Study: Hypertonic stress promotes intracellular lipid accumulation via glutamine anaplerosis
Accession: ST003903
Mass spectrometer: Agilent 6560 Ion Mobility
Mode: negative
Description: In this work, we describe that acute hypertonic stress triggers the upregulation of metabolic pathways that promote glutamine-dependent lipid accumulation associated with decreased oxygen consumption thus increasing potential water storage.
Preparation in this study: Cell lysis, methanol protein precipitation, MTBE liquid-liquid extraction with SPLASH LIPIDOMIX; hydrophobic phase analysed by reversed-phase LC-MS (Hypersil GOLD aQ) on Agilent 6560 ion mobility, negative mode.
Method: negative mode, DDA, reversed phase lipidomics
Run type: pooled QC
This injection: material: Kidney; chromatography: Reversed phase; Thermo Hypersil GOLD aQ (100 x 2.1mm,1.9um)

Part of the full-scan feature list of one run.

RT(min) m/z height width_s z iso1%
13.65 802.5861 3.0e4 18 - -
13.66 1548.1357 1.4e4 12 1 82
13.66 880.6062 1.3e4 8 1 63
13.67 1574.1449 1.9e4 12 1 88
13.67 803.5870 1.9e4 16 - -
13.68 788.5462 8.5e5 16 1 44
13.69 776.5651 2.1e5 8 1 52
13.70 810.5273 1.6e4 16 1 54
13.72 752.5587 2.0e5 20 - -
13.72 1536.1361 2.0e4 9 1 95
13.72 1504.1071 1.4e4 7 1 60
13.72 1563.1544 1.3e4 10 - -
13.72 747.5592 1.2e4 9 1 50
13.73 915.5963 4.5e4 8 1 55
13.73 1546.1510 1.5e4 7 1 88
13.73 818.5327 1.3e4 6 1 52
13.74 750.5448 9.1e5 7 1 46
13.74 165.0192 1.3e4 30 - -
13.75 1540.0998 2.0e4 8 1 93
13.75 768.5551 2.1e5 9 1 46
13.76 1520.1230 1.3e4 9 1 95
13.77 840.6125 2.7e5 10 1 52
13.77 801.5954 1.2e4 2 - -
13.77 838.5963 6.6e4 14 1 54
13.78 856.6078 3.0e5 12 1 50
13.78 738.5441 5.3e4 7 1 44
13.79 814.5968 2.7e5 16 1 48
13.81 778.5732 1.0e5 16 1 47
13.81 730.5395 9.3e4 7 1 47
13.82 1452.0779 1.3e4 6 1 90
13.82 674.5128 1.2e4 6 1 45
13.83 756.5552 1.8e4 12 1 48
13.84 1512.1355 2.4e4 12 1 87
13.84 1490.0799 2.4e4 8 1 94
13.84 1486.1197 2.5e4 8 1 92
13.84 1460.1046 1.3e4 7 1 73
13.85 1252.0549 3.8e4 6 1 91
13.85 849.5839 1.8e4 11 1 48
13.86 700.5293 2.2e6 7 1 41
13.86 818.5922 1.7e5 9 - -
13.86 1402.0632 7.9e4 5 1 82
13.86 1454.0931 2.2e4 7 1 92
13.87 753.5629 9.0e4 9 - -
13.87 1428.0784 4.4e4 6 1 90
13.87 1475.1232 1.5e4 7 1 50
13.89 794.5707 1.3e5 7 1 51
13.89 819.5950 8.5e4 9 1 31
13.89 1496.1320 2.3e4 10 1 90
13.89 1522.1439 1.5e4 16 1 87
13.89 726.5447 6.3e5 9 1 44
13.89 1444.1088 4.2e4 6 1 90
13.89 1418.0936 1.9e4 6 1 95
13.90 1470.1202 3.2e4 9 1 92
13.91 844.6072 6.6e4 10 1 52
13.91 867.6311 4.6e4 8 - -
13.92 740.5586 1.9e4 8 - -
13.92 1532.1479 1.7e4 6 1 87
13.93 788.5745 8.0e5 8 1 46
13.93 762.5660 3.1e5 8 1 45
13.93 866.6277 8.4e4 8 - -
13.93 868.6335 1.4e4 9 1 28
13.93 1506.1351 1.2e4 7 1 92
13.93 676.5285 2.3e4 6 1 45
13.93 1539.1511 1.3e4 21 - -
13.94 882.6223 6.2e4 10 1 56
13.94 875.6008 1.6e4 13 - -
13.94 1431.0937 1.2e4 9 1 76
13.95 610.5418 1.1e5 6 1 42
13.96 633.6186 1.3e4 16 1 51
13.96 768.5553 3.7e5 6 1 47
13.96 1446.1218 3.0e4 13 1 80
13.97 702.5435 4.6e5 9 1 40
13.97 828.6115 2.6e4 8 1 55
13.97 1472.1360 2.5e4 17 - -
13.98 728.5593 2.5e5 11 1 43
13.99 1464.8931 6.6e4 9 1 78
13.99 1514.1501 2.2e4 7 1 85
13.99 636.5571 2.1e4 7 1 47
14.00 1509.1652 1.6e4 12 - -
14.00 1448.1384 3.9e4 8 1 76
14.00 1602.2003 1.4e4 9 1 103
14.00 1560.1824 1.3e4 27 1 91
14.00 1422.1227 1.2e4 6 1 71
14.01 1438.8775 6.5e4 8 1 81
14.01 730.5685 4.0e4 14 - -
14.01 862.6079 1.8e4 6 1 51
14.01 860.6009 1.3e4 8 - -
14.02 1474.1507 2.7e4 13 1 75
14.03 888.6234 3.3e4 9 - -
14.03 239.0594 1.2e4 6 - -
14.04 1484.1584 1.4e4 7 1 80
14.04 731.5740 1.2e4 13 1 30
14.05 764.5813 7.5e5 10 1 44
14.06 1510.1772 7.6e4 8 1 86
14.06 527.4468 2.9e4 6 1 38
14.06 889.6231 2.1e4 9 - -
14.07 790.5974 2.6e6 12 1 45
14.07 1536.1930 1.3e5 9 1 91
14.07 1473.1406 2.2e4 15 - -
14.07 859.5940 1.4e4 11 - -
14.10 1507.1727 2.2e4 6 1 122
14.10 794.6032 1.2e4 9 - -
14.12 761.5789 3.3e5 6 - -
14.12 1562.2069 3.6e4 10 1 93
14.12 112.9853 2.1e4 15 - -
14.13 663.6288 1.3e4 10 1 46
14.14 816.6126 4.4e5 14 1 48
14.14 787.5940 1.2e5 7 - -
14.14 891.5965 3.2e4 10 1 53
14.14 782.5709 2.5e4 6 1 50
14.15 1498.1478 2.4e4 11 1 101
14.15 752.5603 2.8e5 7 1 47
14.15 1524.1631 1.3e4 8 1 84
14.16 609.5574 2.8e4 6 1 47
14.16 1461.1323 1.2e4 4 1 84
14.17 1464.1360 2.0e4 6 1 85
14.18 1490.1399 1.3e5 6 1 94
14.18 1516.1647 4.2e4 6 1 91
14.19 812.5428 2.3e4 8 1 50
14.20 744.5556 2.5e6 7 1 45
14.20 917.6118 1.6e4 12 1 59
14.21 1540.1671 1.3e4 8 1 100
14.22 1578.2028 5.4e4 10 1 90
14.23 1532.1629 1.6e5 6 1 97
14.23 1558.1767 2.3e4 12 1 100
14.24 1604.2180 3.2e4 10 1 98
14.24 1552.1877 1.3e4 10 1 93
14.25 800.6244 1.7e4 7 1 46
14.26 806.5920 8.9e4 11 - -
14.27 714.5442 2.2e4 9 - -
14.28 807.5948 4.2e4 11 1 30
14.28 1594.2043 1.3e4 11 1 93
14.29 832.6087 3.4e6 11 1 50
14.29 1620.2159 1.9e5 9 1 102
14.29 778.5759 9.8e4 15 1 49
14.29 836.6193 1.7e4 11 - -
14.30 755.5783 4.6e4 9 1 30
14.30 1542.1784 1.6e4 14 1 89
14.30 773.5868 1.2e4 16 - -
14.31 1646.2310 3.8e4 13 - -
14.31 835.6168 9.7e4 11 - -
14.32 900.5946 3.2e4 20 - -
14.33 1647.2333 3.9e4 14 1 50
14.34 772.5823 3.0e4 18 - -
14.35 624.5581 1.5e5 6 1 45
14.36 901.5986 1.7e4 20 - -
14.36 1591.2352 2.6e4 9 1 96
14.38 803.6295 2.6e5 11 1 53
14.38 1617.2502 1.6e4 12 1 101
14.38 1643.2659 1.3e4 11 - -
14.38 716.5590 1.3e4 11 1 42
14.41 740.5599 1.5e4 15 - -
14.42 770.5712 1.3e5 19 1 50
14.42 780.5907 6.0e4 14 1 47
14.43 829.6449 1.9e5 14 1 53
14.43 1644.2692 1.4e4 11 1 59
14.43 855.6607 1.8e5 13 1 53
14.45 858.6238 3.9e5 26 1 51
14.45 742.5741 1.5e4 12 - -
14.46 861.6319 1.4e4 27 1 21
14.50 842.6286 1.6e5 13 1 52
14.50 884.6384 5.9e4 24 1 57
14.51 796.5866 1.2e5 7 1 52
14.51 868.6434 4.9e4 27 1 55
14.54 766.5777 2.7e4 12 1 43
14.56 1173.7982 1.3e4 8 1 71
14.56 165.0404 1.3e4 6 1 20
14.57 1219.8039 3.9e4 7 1 72
14.57 239.0594 1.8e4 6 1 25
14.57 759.5739 1.5e4 8 1 32
14.57 1193.7883 4.3e4 7 - -
14.57 313.0783 1.7e4 6 - -
14.57 1195.7941 1.1e4 6 1 30
14.58 1147.7828 1.4e4 6 1 68
14.59 1194.7912 2.8e4 7 - -
14.61 1516.1684 1.3e4 8 1 100
14.62 1543.1853 1.2e4 9 - -
14.63 1458.1246 1.4e4 7 1 87
14.63 702.5435 1.3e4 7 1 50
14.64 728.5606 8.0e5 8 1 45
14.67 749.7027 1.2e4 17 - -
14.67 1485.1435 1.1e4 7 - -
14.70 754.5762 3.9e5 11 1 48
14.71 1466.9104 2.6e5 8 1 86
14.71 890.6393 5.2e4 6 1 58
14.71 822.5703 1.2e4 5 1 58
14.71 1467.4107 1.2e4 4 - -
14.71 1486.1530 1.2e4 10 - -
14.72 690.6048 2.0e5 6 1 48
14.73 638.5737 2.7e5 6 1 42
14.73 704.5597 2.4e4 7 1 46
14.74 664.5892 2.1e5 7 1 46
14.77 730.5758 4.6e5 11 1 44
14.81 798.5654 1.5e4 9 - -
14.81 675.6658 3.4e4 8 1 51
14.82 756.5914 2.9e5 9 1 44
14.82 789.6084 7.2e4 6 - -
14.82 848.6213 2.1e4 8 1 49
14.83 872.6394 2.1e4 14 1 53
14.85 846.6238 6.0e4 8 1 53
14.85 822.5977 1.4e4 7 1 56
14.86 843.6554 1.1e5 12 - -
14.86 780.5920 1.0e5 18 1 51
14.86 782.6062 7.1e4 11 1 46
14.86 815.6256 6.4e4 9 - -
14.86 894.6598 1.3e4 12 1 59
14.87 841.6378 1.3e4 10 - -
14.92 637.5900 1.8e4 8 - -
14.95 816.6153 1.5e5 14 1 54
14.95 824.6173 2.3e4 10 1 52
14.96 854.6743 1.4e5 7 1 60
14.96 772.5878 1.3e5 8 1 52
14.96 763.7173 1.2e4 9 - -
14.97 705.6772 4.9e4 7 1 52
14.97 828.6586 1.9e5 6 1 52
14.98 798.6033 1.7e5 9 1 49
15.00 710.6309 2.5e4 5 1 54
15.00 742.5761 1.6e4 9 1 50
15.02 684.6148 1.4e4 6 1 50
15.03 768.5911 1.6e4 10 1 57
15.03 313.0784 1.5e4 6 1 28
15.04 239.0596 1.7e4 6 1 26
15.04 645.5615 1.6e4 5 1 58
15.04 165.0406 1.5e4 6 1 21
15.05 678.6043 4.0e4 8 1 45
15.06 652.5887 2.8e4 6 1 44
15.08 1566.2392 1.3e4 8 1 100
15.09 818.6286 1.1e6 10 1 48
15.09 792.6131 3.1e5 10 1 46
15.09 1592.2551 2.6e4 8 1 95
15.11 1618.2743 1.6e4 9 - -
15.12 844.6444 3.6e5 11 1 51
15.12 870.6590 5.2e4 14 - -
15.15 1631.3025 4.1e4 8 1 101
15.15 1634.2884 1.2e4 9 1 82
15.16 886.6539 1.3e5 17 1 57
15.16 871.6623 2.5e4 21 - -
15.16 912.6670 1.9e4 26 1 55
15.16 1657.3176 1.7e4 8 1 103
15.17 860.6415 2.8e5 12 1 53
15.17 650.6099 1.2e4 7 1 45
15.17 797.6524 1.1e4 13 - -
15.18 857.6759 1.6e6 13 1 50
15.18 1670.3495 3.5e4 10 1 113
15.18 1605.2864 2.5e4 10 1 100
15.18 1673.3232 2.0e4 10 1 100
15.19 925.6622 2.9e4 18 1 54
15.21 835.6242 1.2e4 17 - -
15.21 1647.3215 1.3e4 10 - -
15.23 1644.3342 4.4e4 10 1 110
15.24 1618.3161 1.9e4 8 - -
15.25 831.6603 1.0e6 11 1 50
15.25 1221.8195 4.2e4 6 1 74
15.26 1619.3180 1.9e4 8 1 59
15.26 1175.8139 1.2e4 6 - -
15.28 899.6468 2.4e4 14 1 56
15.30 842.6700 1.6e4 7 1 63
15.32 1543.2479 1.6e4 7 1 91
15.32 808.6221 1.6e4 12 1 53
15.32 883.6904 1.2e4 14 - -
15.32 1163.7495 1.3e4 25 - -
15.33 756.5918 4.9e5 7 1 47
15.33 1569.2655 2.3e4 7 1 103
15.34 782.6074 2.0e5 8 1 50
15.34 824.5833 1.3e4 7 1 53
15.36 1404.2102 1.3e4 6 1 91
15.37 692.6204 1.2e6 7 1 45
15.37 646.6140 2.5e4 7 1 47
15.39 666.6047 1.1e6 6 1 44
15.40 620.5987 2.7e4 6 1 52
15.40 734.5927 1.2e4 7 1 46
15.41 791.7497 1.3e4 16 1 50
15.41 1406.2221 1.1e4 7 1 75
15.42 165.0193 1.4e4 11 - -
15.42 732.5908 2.1e4 7 1 49
15.42 1018.7405 1.3e4 6 1 66
15.43 784.6220 1.4e5 11 1 51
15.43 817.6396 4.7e4 6 - -
15.45 239.0594 1.6e4 6 1 23
15.45 826.5950 1.3e4 5 1 52
15.45 165.0399 1.2e4 6 - -
15.46 758.6070 3.5e5 8 1 46
15.46 843.6561 6.5e4 7 - -
15.50 850.6320 1.9e4 6 1 60
15.55 717.7125 2.9e4 9 1 53
15.55 826.6328 8.7e4 9 1 55
15.59 856.6888 3.5e5 6 - -
15.59 800.6177 1.7e5 11 1 49
15.60 668.6187 2.3e4 5 1 44
15.60 924.6754 1.4e4 6 - -
15.60 810.6823 1.4e4 6 1 57
15.64 747.7227 2.7e4 7 1 53
15.65 860.6881 2.2e4 14 1 29
15.65 770.6065 1.1e4 8 1 50
15.67 984.7417 1.2e4 6 1 71
15.67 712.6455 2.7e4 6 1 49
15.68 834.6698 1.3e4 12 - -
15.71 680.6200 9.4e4 6 1 48
15.71 816.5817 1.1e4 23 - -
15.74 871.6846 2.7e4 20 - -
15.77 678.6405 2.1e4 7 1 53
15.79 845.6744 1.5e5 14 - -
15.80 239.0595 1.4e4 6 1 20
15.83 1009.7467 1.3e4 10 - -
15.89 814.6327 1.1e4 7 1 54
15.90 810.6375 2.5e4 6 1 50
15.90 986.7571 1.6e4 9 1 71
15.93 784.6226 1.2e5 7 1 49
15.93 960.7418 2.3e4 6 1 63
15.95 720.6508 2.0e4 11 1 56
15.97 112.9853 3.1e4 113 - -
15.98 898.6896 1.6e4 12 1 52
16.00 694.6361 1.7e6 5 1 44
16.00 648.6300 3.0e4 5 1 48
16.00 762.6223 2.0e4 6 1 57
16.00 885.7063 3.4e4 16 1 55
16.01 872.6754 1.3e5 14 1 57
16.01 914.6838 6.5e4 13 1 58
16.04 786.6375 6.4e4 8 1 53
16.05 846.6603 3.6e5 15 1 51
16.05 1662.3528 2.2e4 11 - -
16.06 888.6696 7.6e4 15 1 54
16.06 928.6813 2.5e4 20 - -
16.07 848.6658 5.3e4 15 1 34
16.07 1674.3797 3.3e4 12 1 109
16.08 859.6913 1.3e6 14 1 52
16.08 927.6779 4.3e4 21 - -
16.08 1661.3495 2.0e4 13 - -
16.11 821.6466 2.5e4 21 - -
16.11 239.0595 1.3e4 6 1 22
16.13 820.6433 4.6e4 22 - -
16.13 1004.7680 1.6e4 7 1 69
16.16 759.7595 2.3e4 8 1 53
16.19 828.6488 9.8e4 7 1 53
16.21 1011.7636 1.3e4 9 1 81
16.23 789.7696 1.4e4 9 1 62
16.31 954.7528 2.8e4 8 1 58
16.31 980.7683 1.4e4 9 1 63
16.33 680.6558 1.2e4 6 1 50
16.40 988.7728 1.4e4 9 1 63
16.60 938.7577 2.8e4 6 1 66
16.61 1039.7938 1.4e4 8 1 65
16.70 801.8061 1.3e4 12 1 57
16.75 982.7845 5.3e4 8 1 72
17.03 1421.9466 1.2e4 16 1 89
17.18 916.7003 2.5e4 24 1 62
17.18 900.7053 1.4e4 25 - -
17.19 1397.9470 3.3e4 16 1 82
17.21 1423.9617 1.7e4 28 1 80
17.22 1371.9319 3.4e4 17 1 84
17.26 874.6904 4.5e4 27 - -
17.29 875.6937 2.5e4 25 1 32
17.41 1449.9772 1.2e4 20 1 101
17.57 473.2822 1.2e4 22 - -
17.60 1426.9823 6.0e4 17 - -
17.62 1399.9637 1.1e5 18 1 87
17.64 1425.9788 6.9e4 19 - -
17.66 1451.9932 1.8e4 29 1 93
17.72 1373.9463 1.8e4 24 - -
17.75 1374.9503 1.5e4 23 - -
17.90 248.9728 3.9e4 369 - -
17.95 1413.9786 1.3e4 13 1 84
18.15 1427.9948 9.4e4 20 - -
18.15 1454.0097 2.8e4 22 - -
18.15 1456.0168 1.3e4 21 - -
18.17 473.2821 1.4e4 104 - -
18.18 1428.9986 7.7e4 20 1 49
18.18 1455.0135 2.6e4 20 - -
18.25 1401.9780 4.0e4 25 1 86
18.81 1456.0253 2.1e4 24 1 88
18.98 1431.0140 1.5e4 31 - -
19.06 1403.9937 2.0e4 33 1 86
19.79 1174.0336 1.2e4 9 1 105
22.81 810.5267 1.2e4 14 1 48
22.82 844.6063 1.8e4 15 1 53
22.84 790.5513 1.3e4 18 1 26
22.84 816.5746 1.2e4 15 - -
22.87 788.5447 9.8e4 18 1 53
22.87 760.5131 1.6e4 21 - -
22.90 158.9753 1.5e4 33 - -
